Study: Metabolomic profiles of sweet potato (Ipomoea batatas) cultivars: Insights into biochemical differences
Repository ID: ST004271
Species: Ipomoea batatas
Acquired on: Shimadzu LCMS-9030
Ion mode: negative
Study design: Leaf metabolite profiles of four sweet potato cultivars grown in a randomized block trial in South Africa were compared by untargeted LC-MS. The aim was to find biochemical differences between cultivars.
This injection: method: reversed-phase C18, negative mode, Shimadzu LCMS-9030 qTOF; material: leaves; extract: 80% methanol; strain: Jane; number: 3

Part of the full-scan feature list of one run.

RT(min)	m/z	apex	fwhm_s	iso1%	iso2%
6.50	549.5746	1.1e3	2	-	-
6.50	562.0684	3.4e3	4	-	-
6.50	561.5832	2.6e3	5	46	-
6.50	562.5405	2.3e3	7	56	-
6.50	561.8735	2.0e3	5	-	-
6.50	625.2990	1.6e3	6	36	-
6.50	556.2942	1.3e3	2	83	-
6.50	563.1063	1.1e3	10	-	-
6.51	560.7228	4.2e3	7	51	-
6.51	561.1065	3.2e3	7	-	-
6.51	551.4334	2.2e3	4	36	-
6.51	561.1991	1.9e3	4	47	-
6.51	266.1514	1.8e3	7	-	-
6.51	253.0931	1.8e3	6	-	-
6.51	561.7802	1.3e3	7	-	-
6.51	551.8521	1.3e3	1	-	-
6.51	563.5632	1.1e3	10	56	-
6.51	556.8135	1.1e3	3	-	-
6.51	551.9205	1.1e3	2	-	-
6.51	561.4833	3.7e3	10	-	-
6.51	559.7598	3.4e3	5	-	-
6.51	562.3971	1.4e3	5	-	-
6.51	612.2296	1.2e3	8	-	-
6.51	550.2374	1.2e3	3	53	-
6.51	563.5302	1.2e3	6	-	-
6.51	555.3591	1.2e3	4	-	-
6.51	564.0107	1.0e3	10	-	-
6.52	561.0689	3.9e3	7	-	-
6.52	277.1523	3.5e3	6	-	-
6.52	561.1406	2.9e3	10	36	-
6.52	562.4289	2.9e3	10	41	-
6.52	406.2609	2.1e3	6	-	-
6.52	561.5507	2.1e3	7	-	-
6.52	562.9135	1.6e3	10	-	-
6.52	561.6728	1.0e3	2	-	-
6.52	596.2303	1.9e3	10	-	-
6.52	559.1039	1.3e3	4	-	-
6.52	561.7260	1.3e3	3	75	-
6.52	549.5344	1.2e3	4	-	-
6.52	550.8250	1.2e3	3	-	-
6.52	563.0749	1.2e3	10	-	-
6.52	504.2998	1.1e3	8	-	-
6.52	559.7243	3.2e3	3	-	-
6.52	557.0777	2.3e3	2	-	-
6.52	560.3917	2.2e3	2	-	-
6.52	556.7724	1.3e3	2	-	-
6.53	560.7815	3.5e3	6	-	-
6.53	562.5004	2.7e3	8	-	-
6.53	561.8967	2.3e3	7	-	-
6.53	550.3991	1.8e3	3	-	-
6.53	561.4044	3.5e3	7	-	-
6.53	560.6693	3.0e3	5	82	-
6.53	551.4040	2.4e3	8	-	-
6.53	549.8195	1.3e3	2	-	-
6.53	556.8564	1.1e3	2	-	-
6.54	549.4022	1.9e3	11	-	-
6.54	989.5832	1.9e3	6	35	-
6.54	723.5280	3.9e3	2	-	-
6.54	562.4629	3.7e3	10	-	-
6.54	721.5138	3.4e3	1	-	-
6.54	562.6008	1.5e3	1	-	-
6.54	563.4855	1.3e3	9	52	-
6.55	630.3039	3.5e3	7	-	-
6.55	561.9247	3.2e3	6	-	-
6.55	988.5794	3.0e3	6	-	-
6.55	561.4276	2.0e3	3	-	-
6.55	563.4561	1.2e3	10	-	-
6.55	775.3532	4.1e3	6	-	-
6.55	737.2249	3.1e3	6	53	35
6.55	520.2598	2.2e3	6	-	-
6.55	561.6313	1.6e3	2	-	-
6.55	562.8801	1.2e3	10	-	-
6.55	690.2354	1.1e3	6	-	-
6.56	542.2508	3.1e3	6	-	-
6.56	725.1195	1.3e3	2	-	-
6.56	717.3566	1.2e3	5	-	-
6.56	565.3241	1.1e3	6	-	-
6.56	726.3908	3.5e3	6	28	-
6.56	550.4134	2.3e3	1	-	-
6.56	540.2367	1.9e3	7	-	-
6.56	563.0138	1.4e3	10	-	-
6.56	724.3359	1.3e3	2	-	-
6.56	724.2183	1.3e3	3	-	-
6.56	759.3576	1.1e3	5	-	-
6.56	725.0818	1.0e3	4	-	-
6.56	559.2114	1.8e3	2	-	-
6.56	991.5826	1.6e3	5	53	-
6.57	796.3150	3.2e3	5	-	-
6.57	824.4387	2.1e3	6	43	-
6.57	614.2883	1.4e3	6	-	-
6.57	740.3736	1.3e3	5	-	-
6.57	721.5272	1.2e3	3	-	-
6.57	724.9863	1.2e3	2	-	-
6.57	773.3733	2.7e3	4	45	-
6.57	497.2529	2.1e3	12	-	-
6.57	776.3570	1.8e3	6	-	-
6.57	774.1807	1.8e3	6	70	-
6.57	550.4028	1.7e3	1	-	-
6.57	364.2497	1.7e3	5	-	-
6.57	574.1880	1.6e3	6	46	-
